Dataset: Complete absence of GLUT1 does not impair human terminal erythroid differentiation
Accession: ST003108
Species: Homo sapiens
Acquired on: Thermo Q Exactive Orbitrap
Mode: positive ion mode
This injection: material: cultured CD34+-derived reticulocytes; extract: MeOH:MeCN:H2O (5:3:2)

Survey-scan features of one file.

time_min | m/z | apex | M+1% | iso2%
1.42 | 148.018 | 1.7e4 | - | -
1.42 | 394.127 | 9.5e3 | - | -
1.42 | 133.101 | 8.6e3 | - | -
1.43 | 125.986 | 1.2e5 | - | -
1.43 | 122.019 | 2.1e4 | - | -
1.43 | 145.035 | 1.4e4 | - | -
1.43 | 221.092 | 1.1e4 | - | -
1.43 | 258.073 | 1.1e4 | - | -
1.43 | 183.138 | 9.4e3 | - | -
1.44 | 79.019 | 2.2e5 | - | -
1.44 | 98.072 | 5.6e4 | - | -
1.44 | 199.169 | 1.3e4 | - | -
1.44 | 163.965 | 1.0e4 | - | -
1.45 | 88.024 | 5.0e4 | - | -
1.45 | 243.170 | 1.6e4 | - | -
1.45 | 187.093 | 1.6e4 | - | -
1.45 | 162.002 | 1.5e4 | - | -
1.45 | 71.530 | 1.2e4 | - | -
1.45 | 324.217 | 1.0e4 | - | -
1.45 | 217.960 | 1.1e4 | - | -
1.46 | 237.221 | 2.0e4 | - | -
1.46 | 140.986 | 1.1e4 | - | -
1.46 | 293.174 | 1.1e4 | - | -
1.46 | 103.039 | 8.8e3 | - | -
1.46 | 218.175 | 8.2e3 | - | -
1.47 | 129.052 | 9.1e3 | - | -
1.49 | 302.196 | 1.3e5 | 14 | -
1.49 | 90.977 | 1.2e4 | - | -
1.49 | 149.953 | 1.0e4 | - | -
1.49 | 662.007 | 8.7e3 | - | -
1.50 | 129.935 | 1.2e4 | - | -
1.50 | 151.075 | 1.1e4 | - | -
1.50 | 122.072 | 1.0e4 | - | -
1.50 | 87.056 | 8.0e3 | - | -
1.50 | 140.982 | 2.6e4 | - | -
1.51 | 167.977 | 5.5e4 | - | -
1.51 | 137.987 | 3.8e4 | - | -
1.51 | 97.040 | 1.3e4 | - | -
1.51 | 703.213 | 1.3e4 | - | -
1.51 | 164.930 | 1.2e4 | - | -
1.51 | 281.946 | 1.0e4 | - | -
1.51 | 195.100 | 1.0e4 | - | -
1.51 | 156.042 | 1.0e4 | - | -
1.51 | 167.071 | 8.0e3 | - | -
1.51 | 172.170 | 7.4e3 | - | -
1.51 | 239.237 | 7.4e3 | - | -
1.52 | 161.003 | 1.7e4 | - | -
1.52 | 555.176 | 1.1e4 | - | -
1.52 | 331.284 | 1.0e4 | - | -
1.52 | 135.003 | 9.7e3 | - | -
1.52 | 131.951 | 8.9e3 | - | -
1.54 | 109.076 | 1.3e4 | - | -
1.54 | 104.107 | 1.2e4 | - | -
1.54 | 83.022 | 1.1e4 | - | -
1.54 | 130.017 | 1.0e4 | - | -
1.54 | 213.148 | 8.6e3 | - | -
1.55 | 162.998 | 1.3e5 | - | -
1.55 | 554.175 | 2.3e4 | - | -
1.55 | 159.965 | 2.0e4 | - | -
1.55 | 190.993 | 1.9e4 | - | -
1.55 | 276.110 | 1.9e4 | - | -
1.55 | 208.944 | 1.7e4 | - | -
1.55 | 197.060 | 1.5e4 | - | -
1.55 | 345.893 | 1.3e4 | - | -
1.55 | 413.266 | 1.3e4 | - | -
1.55 | 169.122 | 1.3e4 | - | -
1.55 | 137.132 | 1.2e4 | - | -
1.55 | 200.079 | 1.1e4 | - | -
1.55 | 537.166 | 1.1e4 | - | -
1.55 | 163.998 | 1.1e4 | - | -
1.55 | 131.107 | 9.4e3 | - | -
1.55 | 155.070 | 8.9e3 | - | -
1.55 | 173.117 | 8.3e3 | - | -
1.56 | 112.087 | 1.8e5 | - | -
1.56 | 90.092 | 4.5e4 | - | -
1.56 | 107.951 | 2.0e4 | - | -
1.56 | 91.028 | 1.1e4 | - | -
1.56 | 185.984 | 8.5e3 | - | -
1.56 | 213.160 | 8.1e3 | - | -
1.58 | 111.056 | 2.3e4 | - | -
1.58 | 80.949 | 2.3e4 | - | -
1.58 | 128.971 | 1.5e4 | - | -
1.58 | 759.221 | 1.3e4 | - | -
1.59 | 130.966 | 2.3e5 | - | -
1.59 | 428.036 | 1.8e5 | - | -
1.59 | 187.000 | 1.3e5 | - | -
1.59 | 140.995 | 9.2e4 | - | -
1.59 | 156.966 | 3.8e4 | - | -
1.59 | 213.922 | 1.6e4 | - | -
1.59 | 341.003 | 1.6e4 | - | -
1.59 | 113.091 | 1.0e4 | - | -
1.59 | 161.096 | 9.7e3 | - | -
1.59 | 684.203 | 9.6e3 | - | -
1.59 | 83.050 | 9.5e3 | - | -
1.59 | 134.045 | 9.0e3 | - | -
1.59 | 71.530 | 8.6e3 | - | -
1.59 | 70.959 | 8.3e3 | - | -
1.60 | 222.112 | 2.8e5 | 13 | -
1.60 | 224.128 | 1.9e5 | 13 | -
1.60 | 200.972 | 7.8e4 | - | -
1.60 | 135.945 | 4.3e4 | - | -
1.60 | 236.938 | 2.8e4 | - | -
1.60 | 144.138 | 1.4e4 | - | -
1.60 | 238.928 | 1.0e4 | - | -
1.60 | 526.954 | 9.5e3 | - | -
1.60 | 520.139 | 8.5e3 | - | -
1.60 | 213.185 | 8.2e3 | - | -
1.61 | 97.010 | 1.3e4 | - | -
1.62 | 168.990 | 2.4e4 | - | -
1.62 | 450.018 | 2.2e4 | - | -
1.62 | 150.979 | 2.0e4 | - | -
1.62 | 139.050 | 1.4e4 | - | -
1.62 | 163.075 | 1.1e4 | - | -
1.62 | 148.060 | 1.1e4 | - | -
1.62 | 88.969 | 1.0e4 | - | -
1.62 | 211.940 | 1.0e4 | - | -
1.62 | 163.965 | 9.7e3 | - | -
1.62 | 269.284 | 8.8e3 | - | -
1.63 | 128.951 | 3.0e5 | 3 | -
1.63 | 176.972 | 5.2e4 | - | -
1.63 | 163.940 | 4.4e4 | - | -
1.63 | 322.993 | 3.9e4 | - | -
1.63 | 238.107 | 3.1e4 | - | -
1.63 | 182.118 | 1.7e4 | - | -
1.63 | 301.141 | 1.3e4 | - | -
1.63 | 206.067 | 1.1e4 | - | -
1.63 | 225.016 | 1.1e4 | - | -
1.63 | 299.079 | 1.0e4 | - | -
1.63 | 107.071 | 9.0e3 | - | -
1.63 | 286.055 | 1.4e5 | 13 | -
1.63 | 276.071 | 1.4e5 | - | -
1.63 | 240.180 | 8.8e4 | - | -
1.63 | 258.061 | 7.3e4 | - | -
1.63 | 194.045 | 7.1e4 | - | -
1.63 | 133.086 | 6.1e4 | - | -
1.63 | 375.996 | 4.7e4 | - | -
1.63 | 212.055 | 4.5e4 | - | -
1.63 | 117.935 | 3.9e4 | - | -
1.63 | 411.972 | 2.2e4 | - | -
1.63 | 212.149 | 1.9e4 | - | -
1.63 | 189.521 | 1.8e4 | - | -
1.63 | 258.073 | 1.8e4 | - | -
1.63 | 388.022 | 1.6e4 | - | -
1.63 | 233.078 | 1.5e4 | - | -
1.63 | 166.050 | 1.3e4 | - | -
1.63 | 176.034 | 1.3e4 | - | -
1.64 | 242.100 | 2.5e5 | 8 | -
1.64 | 186.956 | 1.8e5 | - | -
1.64 | 202.107 | 5.2e4 | - | -
1.64 | 161.969 | 2.7e4 | - | -
1.64 | 145.930 | 2.4e4 | - | -
1.64 | 184.097 | 2.3e4 | - | -
1.64 | 166.123 | 1.9e4 | - | -
1.64 | 88.113 | 1.8e4 | - | -
1.64 | 86.506 | 1.5e4 | - | -
1.64 | 140.107 | 1.3e4 | - | -
1.64 | 91.058 | 1.3e4 | - | -
1.64 | 117.980 | 1.2e4 | - | -
1.65 | 206.139 | 6.5e4 | - | -
1.65 | 118.968 | 1.9e4 | - | -
1.65 | 89.003 | 1.6e4 | - | -
1.65 | 143.070 | 1.6e4 | - | -
1.66 | 178.123 | 2.8e5 | - | -
1.66 | 485.358 | 2.8e5 | 28 | -
1.66 | 247.166 | 2.7e5 | - | -
1.66 | 210.112 | 1.1e5 | - | -
1.66 | 173.078 | 5.8e4 | - | -
1.66 | 380.148 | 5.3e4 | - | -
1.66 | 116.144 | 4.3e4 | - | -
1.66 | 290.232 | 3.8e4 | - | -
1.66 | 233.150 | 3.2e4 | - | -
1.66 | 87.506 | 1.7e4 | - | -
1.66 | 116.071 | 2.7e5 | - | -
1.66 | 131.974 | 1.3e5 | - | -
1.66 | 236.128 | 4.6e4 | - | -
1.66 | 88.005 | 4.6e4 | - | -
1.66 | 295.119 | 3.6e4 | - | -
1.66 | 208.133 | 3.1e4 | - | -
1.66 | 297.115 | 2.1e4 | - | -
1.67 | 710.363 | 2.2e5 | - | -
1.67 | 827.754 | 2.0e5 | - | -
1.67 | 621.443 | 1.4e5 | - | -
1.67 | 709.648 | 1.3e5 | - | -
1.67 | 621.569 | 1.1e5 | - | -
1.67 | 230.140 | 8.3e4 | - | -
1.67 | 196.097 | 4.8e4 | - | -
1.67 | 201.109 | 4.1e4 | - | -
1.67 | 90.008 | 3.6e4 | - | -
1.67 | 232.980 | 2.0e4 | - | -
1.68 | 461.263 | 1.7e5 | - | -
1.68 | 71.074 | 1.7e5 | - | -
1.68 | 102.116 | 1.4e5 | - | -
1.68 | 621.318 | 1.3e5 | - | -
1.68 | 229.155 | 1.1e5 | - | -
1.68 | 710.507 | 1.0e5 | - | -
1.68 | 157.083 | 9.7e4 | - | -
1.68 | 258.170 | 9.4e4 | - | -
1.68 | 122.097 | 9.2e4 | - | -
1.68 | 392.148 | 8.8e4 | - | -
1.68 | 85.591 | 7.8e4 | - | -
1.68 | 170.081 | 7.3e4 | - | -
1.68 | 445.138 | 6.7e4 | - | -
1.68 | 204.220 | 6.5e4 | - | -
1.68 | 79.587 | 6.5e4 | - | -
1.68 | 72.082 | 6.3e4 | - | -
1.68 | 225.205 | 5.3e4 | - | -
1.68 | 231.084 | 4.6e4 | - | -
1.68 | 94.104 | 4.3e4 | - | -
1.68 | 166.086 | 3.8e4 | - | -
1.68 | 120.081 | 3.4e4 | - | -
1.69 | 343.199 | 2.8e5 | - | -
1.69 | 304.150 | 2.8e5 | - | -
1.69 | 292.192 | 2.5e5 | - | -
1.69 | 315.134 | 2.5e5 | - | -
1.69 | 78.000 | 2.2e5 | - | -
1.69 | 223.487 | 2.1e5 | 23 | -
1.69 | 89.060 | 2.0e5 | - | -
1.69 | 277.105 | 2.0e5 | - | -
1.69 | 84.081 | 1.9e5 | - | -
1.69 | 292.443 | 1.8e5 | - | -
1.69 | 151.097 | 1.5e5 | - | -
1.69 | 176.074 | 1.0e5 | - | -
1.69 | 193.138 | 1.0e5 | - | -
1.69 | 200.092 | 9.6e4 | - | -
1.69 | 162.076 | 5.9e4 | - | -
1.69 | 132.102 | 5.4e4 | - | -
1.69 | 150.128 | 3.9e4 | - | -
1.69 | 86.097 | 3.8e4 | - | -
1.69 | 115.039 | 3.5e4 | - | -
1.69 | 215.223 | 2.1e4 | - | -
1.69 | 82.538 | 2.7e5 | - | -
1.69 | 231.170 | 2.5e5 | - | -
1.69 | 300.700 | 2.5e5 | - | -
1.69 | 402.212 | 2.4e5 | - | -
1.69 | 146.060 | 2.3e5 | - | -
1.69 | 271.845 | 2.3e5 | 46 | -
1.69 | 144.081 | 9.7e4 | - | -
1.69 | 111.969 | 9.3e4 | - | -
1.69 | 110.009 | 8.5e4 | - | -
1.69 | 226.071 | 8.4e4 | - | -
1.69 | 111.044 | 7.0e4 | - | -
1.69 | 276.180 | 5.6e4 | - | -
1.69 | 151.035 | 5.5e4 | - | -
1.69 | 82.015 | 5.4e4 | - | -
1.69 | 199.988 | 4.1e4 | - | -
1.69 | 171.993 | 4.1e4 | - | -
1.69 | 122.027 | 3.7e4 | - | -
1.69 | 116.962 | 2.2e4 | - | -
1.70 | 408.180 | 2.9e5 | - | -
1.70 | 319.136 | 2.5e5 | - | -
1.70 | 73.533 | 1.5e5 | - | -
1.70 | 342.212 | 1.3e5 | - | -
1.70 | 231.120 | 1.1e5 | - | -
1.70 | 308.091 | 1.1e5 | - | -
1.70 | 99.014 | 8.1e4 | - | -
1.70 | 180.102 | 5.0e4 | - | -
1.70 | 83.038 | 4.1e4 | - | -
1.70 | 95.044 | 2.9e4 | - | -
1.70 | 82.066 | 1.9e4 | - | -
1.70 | 133.975 | 1.9e4 | - | -
1.71 | 347.124 | 3.1e5 | - | -
1.71 | 659.824 | 3.0e5 | - | -
1.71 | 714.476 | 3.0e5 | 166 | -
1.71 | 659.747 | 2.6e5 | - | -
1.71 | 316.212 | 2.6e5 | - | -
1.71 | 659.670 | 2.5e5 | - | -
1.71 | 659.902 | 2.4e5 | - | -
1.71 | 99.081 | 2.4e5 | - | -
1.71 | 714.976 | 2.1e5 | - | -
1.71 | 380.256 | 1.6e5 | 18 | -
1.71 | 195.076 | 1.5e5 | - | -
1.71 | 140.071 | 1.3e5 | - | -
1.71 | 715.060 | 1.2e5 | - | -
1.71 | 714.392 | 1.1e5 | - | -
1.71 | 151.024 | 6.4e4 | - | -
1.71 | 83.537 | 4.3e4 | - | -
1.71 | 97.065 | 2.5e5 | - | -
1.71 | 371.227 | 2.4e5 | - | -
1.71 | 225.110 | 2.4e5 | - | -
1.71 | 253.165 | 2.4e5 | - | -
1.71 | 152.071 | 1.6e5 | - | -
1.71 | 135.102 | 1.6e5 | - | -
1.71 | 143.107 | 1.1e5 | - | -
1.71 | 168.066 | 9.0e4 | - | -
1.71 | 183.099 | 8.9e4 | - | -
1.71 | 110.060 | 7.1e4 | - | -
1.71 | 185.117 | 4.5e4 | - | -
1.71 | 282.095 | 2.9e4 | - | -
1.72 | 357.214 | 3.0e5 | - | -
1.72 | 459.280 | 1.9e5 | - | -
1.72 | 422.195 | 1.9e5 | - | -
1.72 | 160.043 | 1.8e5 | - | -
1.72 | 228.087 | 1.8e5 | - | -
1.72 | 167.107 | 1.6e5 | - | -
1.72 | 210.076 | 1.3e5 | - | -
1.72 | 144.066 | 1.0e5 | - | -
1.72 | 322.176 | 8.6e4 | - | -
1.72 | 441.144 | 7.1e4 | - | -
1.72 | 156.102 | 6.6e4 | - | -
1.72 | 100.012 | 4.0e4 | - | -
1.72 | 211.094 | 3.2e4 | - | -
1.72 | 171.102 | 2.7e4 | - | -
1.73 | 138.055 | 2.7e5 | - | -
1.73 | 257.100 | 2.1e5 | - | -
1.73 | 503.306 | 1.4e5 | - | -
1.73 | 525.288 | 1.2e5 | - | -
1.73 | 113.060 | 1.2e5 | - | -
1.73 | 464.206 | 9.6e4 | - | -
1.73 | 270.191 | 9.2e4 | - | -
1.73 | 217.107 | 8.9e4 | - | -
1.73 | 110.522 | 8.1e4 | - | -
1.73 | 199.075 | 7.9e4 | - | -
1.73 | 258.097 | 7.9e4 | - | -
1.73 | 158.118 | 6.5e4 | - | -
1.73 | 245.136 | 6.3e4 | - | -
1.73 | 151.075 | 2.5e4 | - | -
1.73 | 335.223 | 2.8e5 | 31 | -
1.73 | 159.084 | 2.3e5 | 9 | -
1.73 | 296.183 | 2.2e5 | - | -
1.73 | 267.180 | 1.6e5 | - | -
1.73 | 198.076 | 1.4e5 | - | -
1.73 | 314.217 | 1.3e5 | - | -
1.73 | 606.370 | 1.1e5 | - | -
1.73 | 245.186 | 7.2e4 | - | -
1.73 | 297.191 | 5.4e4 | - | -
1.73 | 584.858 | 5.4e4 | - | -
1.74 | 652.411 | 2.6e5 | 34 | -
1.74 | 331.259 | 1.7e5 | - | -
1.74 | 478.222 | 1.5e5 | - | -
1.74 | 81.521 | 1.2e5 | - | -
1.74 | 91.040 | 1.1e5 | - | -
1.74 | 628.383 | 9.8e4 | - | -
1.75 | 423.275 | 3.2e5 | - | -
1.75 | 149.023 | 2.8e5 | 7 | -
1.75 | 215.125 | 2.7e5 | - | -
1.75 | 445.288 | 2.1e5 | - | -
1.75 | 171.138 | 1.6e5 | - | -
1.75 | 183.102 | 1.4e5 | - | -
1.75 | 193.144 | 1.3e5 | - | -
1.75 | 142.123 | 1.1e5 | - | -
1.75 | 188.128 | 9.2e4 | - | -
1.75 | 153.091 | 7.5e4 | - | -
1.75 | 462.190 | 6.8e4 | - | -
1.75 | 208.060 | 6.2e4 | - | -
1.75 | 223.094 | 5.4e4 | - | -
1.75 | 459.256 | 4.4e4 | - | -
1.75 | 103.076 | 4.4e4 | - | -
1.75 | 274.092 | 4.1e4 | - | -
1.75 | 125.060 | 4.1e4 | - | -
1.75 | 189.149 | 4.0e4 | - | -
1.75 | 213.111 | 2.9e4 | - | -
1.75 | 77.006 | 2.0e4 | - | -
1.76 | 90.527 | 2.4e5 | - | -
1.76 | 95.086 | 2.0e5 | - | -
1.76 | 94.046 | 1.8e5 | 14 | -
1.76 | 102.092 | 1.3e5 | - | -
1.76 | 118.032 | 1.3e5 | - | -
1.76 | 251.125 | 1.2e5 | - | -
1.76 | 97.515 | 1.0e5 | - | -
1.76 | 99.014 | 9.0e4 | - | -
1.76 | 363.237 | 6.4e4 | - | -
1.76 | 377.134 | 5.3e4 | - | -
1.76 | 116.107 | 5.2e4 | - | -
1.76 | 117.091 | 5.0e4 | - | -
1.76 | 239.175 | 4.1e4 | - | -
1.76 | 184.097 | 3.9e4 | - | -
1.76 | 283.152 | 2.5e4 | - | -
1.76 | 185.081 | 2.3e4 | - | -
1.76 | 281.196 | 9.8e4 | - | -
1.76 | 182.190 | 6.1e4 | - | -
1.76 | 242.102 | 3.0e4 | - | -
1.76 | 211.144 | 2.7e4 | - | -
1.76 | 187.096 | 1.6e4 | - | -
1.77 | 123.117 | 2.6e5 | - | -
1.77 | 229.227 | 2.4e5 | - | -
1.77 | 213.142 | 2.2e5 | - | -
1.77 | 111.081 | 1.8e5 | - | -
1.77 | 154.086 | 1.4e5 | - | -
1.77 | 385.219 | 1.4e5 | - | -
1.77 | 129.091 | 1.3e5 | - | -
1.77 | 111.117 | 1.2e5 | - | -
1.77 | 314.128 | 1.1e5 | - | -
1.77 | 274.201 | 7.0e4 | - | -
1.77 | 285.131 | 6.8e4 | - | -
1.77 | 383.121 | 6.3e4 | - | -
1.77 | 194.081 | 5.9e4 | - | -
1.77 | 169.086 | 5.9e4 | - | -
1.77 | 319.129 | 5.8e4 | - | -
1.77 | 157.086 | 4.8e4 | - | -
1.77 | 136.076 | 4.5e4 | - | -
1.77 | 202.126 | 4.1e4 | - | -
1.77 | 209.078 | 4.0e4 | - | -
1.77 | 246.021 | 3.7e4 | - | -
1.77 | 164.071 | 2.9e4 | - | -
1.77 | 341.111 | 2.7e4 | - | -
1.77 | 281.136 | 2.6e4 | - | -
1.77 | 102.536 | 1.5e4 | - | -
1.78 | 124.076 | 2.6e5 | - | -
1.78 | 110.522 | 1.7e5 | - | -
1.78 | 102.034 | 1.5e5 | - | -
